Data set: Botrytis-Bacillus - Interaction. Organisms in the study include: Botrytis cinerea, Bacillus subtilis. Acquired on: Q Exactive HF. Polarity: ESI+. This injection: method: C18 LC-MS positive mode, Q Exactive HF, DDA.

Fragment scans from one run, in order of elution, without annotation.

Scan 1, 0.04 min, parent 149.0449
73.0475 | 37
75.0267 | 21
91.0580 | 100
93.0369 | 50
115.9703 | 17
116.9665 | 10
121.0284 | 30
149.0449 | 49

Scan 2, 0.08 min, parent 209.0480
143.9646 | 20
158.9170 | 17
185.9283 | 31
203.9376 | 100
209.0484 | 35

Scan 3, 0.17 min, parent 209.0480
143.9642 | 20
150.0510 | 15
185.9263 | 19
203.9387 | 100
209.0470 | 22

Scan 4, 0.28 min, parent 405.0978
62.9824 | 4
70.0656 | 5
104.9927 | 100
116.9925 | 22
135.0030 | 32
140.0686 | 6
165.0138 | 22
207.0239 | 8
225.0351 | 14

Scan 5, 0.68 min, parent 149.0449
73.0473 | 47
75.0268 | 31
91.0578 | 100
93.0370 | 65
93.0697 | 9
121.0285 | 29
121.0388 | 10
131.0321 | 15
149.0447 | 59

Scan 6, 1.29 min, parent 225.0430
84.0449 | 9
86.0968 | 6
144.0163 | 5
222.0214 | 17
225.0426 | 100

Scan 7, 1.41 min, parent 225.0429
69.0328 | 6
76.9477 | 4
86.0968 | 9
116.9666 | 5
119.9747 | 5
225.0424 | 100

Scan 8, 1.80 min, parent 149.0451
73.0473 | 54
75.0267 | 33
89.9090 | 11
91.0580 | 100
93.0370 | 65
115.9702 | 24
116.9671 | 19
121.0287 | 37
121.0653 | 75
123.0820 | 16
133.0146 | 16
149.0451 | 79

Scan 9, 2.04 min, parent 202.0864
129.0699 | 10
156.0807 | 49
184.0757 | 100
202.0862 | 29

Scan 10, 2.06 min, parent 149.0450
73.0473 | 44
75.0268 | 25
91.0580 | 100
93.0377 | 52
115.9702 | 26
121.0286 | 37
121.0388 | 8
149.0453 | 50

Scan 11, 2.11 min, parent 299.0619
180.0653 | 5
238.1155 | 5
281.0497 | 5
283.0286 | 14
285.0282 | 6
299.0609 | 100

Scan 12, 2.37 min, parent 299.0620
91.0580 | 6
130.8524 | 6
149.8482 | 5
153.8086 | 5
218.8091 | 10
218.8294 | 13
218.8490 | 14
218.8696 | 6
220.2679 | 13
266.9982 | 7
283.0292 | 18
285.0285 | 13
299.0617 | 100

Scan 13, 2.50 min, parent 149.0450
73.0474 | 54
75.0268 | 24
91.0579 | 100
93.0370 | 51
93.0704 | 11
115.9702 | 17
121.0288 | 31
121.0397 | 13
138.9864 | 15
149.0437 | 50

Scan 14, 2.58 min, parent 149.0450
60.0350 | 9
65.0392 | 13
69.9445 | 11
73.0473 | 30
75.0268 | 32
83.8747 | 10
91.0578 | 100
93.0371 | 53
115.9704 | 13
116.9658 | 12
121.0284 | 38
149.0450 | 53

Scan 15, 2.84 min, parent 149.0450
65.0393 | 18
71.8923 | 9
73.0473 | 41
75.0266 | 25
91.0579 | 100
93.0368 | 44
115.8655 | 10
115.9703 | 19
121.0290 | 53
121.0371 | 10
126.9845 | 10
138.9847 | 10
144.9328 | 10
149.0445 | 63

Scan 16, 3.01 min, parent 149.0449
51.9923 | 11
73.0474 | 47
75.0268 | 19
77.0584 | 11
91.0579 | 100
93.0370 | 45
102.9467 | 10
115.9700 | 17
118.8404 | 10
121.0286 | 33
121.0394 | 10
138.9862 | 12
149.0446 | 53

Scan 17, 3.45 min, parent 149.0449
65.0391 | 15
73.0473 | 32
75.0267 | 28
91.0578 | 100
93.0371 | 34
121.0287 | 29
149.0448 | 38

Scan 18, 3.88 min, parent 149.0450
73.0473 | 42
75.0266 | 28
91.0578 | 100
93.0370 | 41
121.0285 | 32
121.1016 | 11
149.0444 | 54

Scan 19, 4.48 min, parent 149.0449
73.0474 | 62
75.0265 | 28
91.0579 | 100
93.0369 | 51
121.0287 | 48
125.0607 | 12
125.1131 | 12
149.0443 | 59

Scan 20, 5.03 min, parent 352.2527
224.1865 | 11
280.3001 | 100
316.2761 | 64
352.2537 | 25

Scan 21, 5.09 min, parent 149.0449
65.0392 | 14
73.0474 | 40
75.0269 | 29
91.0581 | 100
93.0370 | 43
121.0286 | 42
121.0384 | 14
149.0448 | 69

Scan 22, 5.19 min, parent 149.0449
65.0393 | 20
73.0472 | 64
73.9817 | 13
75.0269 | 24
80.0358 | 14
91.0581 | 100
93.0370 | 60
121.0285 | 56
121.0390 | 15
125.0469 | 14
149.0451 | 64

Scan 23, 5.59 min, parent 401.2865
74.0970 | 19
224.1989 | 13
371.3660 | 4
401.2872 | 100

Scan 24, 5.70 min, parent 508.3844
57.0706 | 9
74.0970 | 100
110.9132 | 6
191.1216 | 6
218.2272 | 52
238.2620 | 6
303.3255 | 10

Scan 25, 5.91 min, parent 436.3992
57.0706 | 11
74.0970 | 100
79.9248 | 6
79.9452 | 6
81.0081 | 6
219.0760 | 11
219.1021 | 34
303.3301 | 9
370.0912 | 6
389.2749 | 6

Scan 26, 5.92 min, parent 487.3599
60.9539 | 6
101.0354 | 5
143.1311 | 5
224.2137 | 15
224.2363 | 7
334.2768 | 6
429.3169 | 21
487.3550 | 100

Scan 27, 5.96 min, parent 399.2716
69.9743 | 72
75.1043 | 92
249.1590 | 91
303.3186 | 100

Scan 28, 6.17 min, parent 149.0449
73.0474 | 37
91.0578 | 100
93.0365 | 31
121.0286 | 73
149.0453 | 37

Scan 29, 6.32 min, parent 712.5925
51.8358 | 4
57.0706 | 13
59.7710 | 4
66.1363 | 4
74.0970 | 100
78.5106 | 4
125.4110 | 5
221.4183 | 20
455.6484 | 4
618.6357 | 5

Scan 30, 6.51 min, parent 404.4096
57.0705 | 8
74.0970 | 100

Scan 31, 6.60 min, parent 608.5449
57.0707 | 13
74.0970 | 100
107.0642 | 7
134.8202 | 6
217.8961 | 70
293.2856 | 6
500.4537 | 8

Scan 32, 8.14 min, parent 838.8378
90.9771 | 51
158.9640 | 53
226.9514 | 100
294.9386 | 5
303.3392 | 5
362.9261 | 19
430.9134 | 7

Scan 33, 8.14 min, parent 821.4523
176.9928 | 4
198.9741 | 100
216.9855 | 12
303.3080 | 5
303.3437 | 5
753.4652 | 52

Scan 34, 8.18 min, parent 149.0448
91.0579 | 100
93.0372 | 36
121.0290 | 38
131.8876 | 27
149.0452 | 61

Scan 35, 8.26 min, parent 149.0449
65.0389 | 13
73.0473 | 45
73.0567 | 10
75.0266 | 19
91.0578 | 100
93.0370 | 33
101.8954 | 12
104.0208 | 11
116.9716 | 11
117.9648 | 10
121.0284 | 40
149.0450 | 39

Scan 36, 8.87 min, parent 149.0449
53.0479 | 9
60.0205 | 8
65.0391 | 10
73.0474 | 50
75.0268 | 22
91.0578 | 100
93.0373 | 46
107.9063 | 32
115.9702 | 36
116.9663 | 19
121.0285 | 27
125.9167 | 14
133.0140 | 11
138.9862 | 11
143.9274 | 24
149.0454 | 52

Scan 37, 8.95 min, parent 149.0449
73.0475 | 50
75.0269 | 26
80.9455 | 10
91.0580 | 100
93.0374 | 49
107.9057 | 24
115.9702 | 34
116.9662 | 18
121.0286 | 22
138.9859 | 15
143.9269 | 15
149.0452 | 54

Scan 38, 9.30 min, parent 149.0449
65.0389 | 12
73.0476 | 44
73.0515 | 6
75.0267 | 21
78.8974 | 7
79.9496 | 10
91.0579 | 100
93.0373 | 42
107.9061 | 9
115.9702 | 32
116.9661 | 11
121.0285 | 27
121.0382 | 8
125.9179 | 9
138.9865 | 11
143.9274 | 15
149.0444 | 44

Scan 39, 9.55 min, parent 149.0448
50.0112 | 9
73.0473 | 47
75.0267 | 31
79.9496 | 9
91.0579 | 100
93.0372 | 46
107.9065 | 13
115.9704 | 29
116.9667 | 11
121.0286 | 22
138.9864 | 9
143.9265 | 11
149.0446 | 59

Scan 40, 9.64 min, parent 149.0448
73.0475 | 49
75.0266 | 34
91.0579 | 100
93.0372 | 48
108.1023 | 9
115.9699 | 25
116.9667 | 12
121.0286 | 26
121.0383 | 9
138.9867 | 11
149.0446 | 59

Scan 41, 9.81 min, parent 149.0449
68.8959 | 8
73.0475 | 42
75.0269 | 31
91.0578 | 100
93.0373 | 48
107.9065 | 10
115.9702 | 29
116.9667 | 14
121.0285 | 30
138.9864 | 9
143.9268 | 8
149.0446 | 66

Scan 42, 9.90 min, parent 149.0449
65.0391 | 7
73.0473 | 36
75.0267 | 23
91.0579 | 100
93.0370 | 42
115.9703 | 22
116.9657 | 10
121.0286 | 21
121.0387 | 7
136.0012 | 7
149.0449 | 43

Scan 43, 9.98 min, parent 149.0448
64.9392 | 9
65.0393 | 8
73.0474 | 55
75.0266 | 32
79.9495 | 11
91.0580 | 100
93.0373 | 59
107.9064 | 12
115.9702 | 27
116.9665 | 17
121.0284 | 27
149.0446 | 51
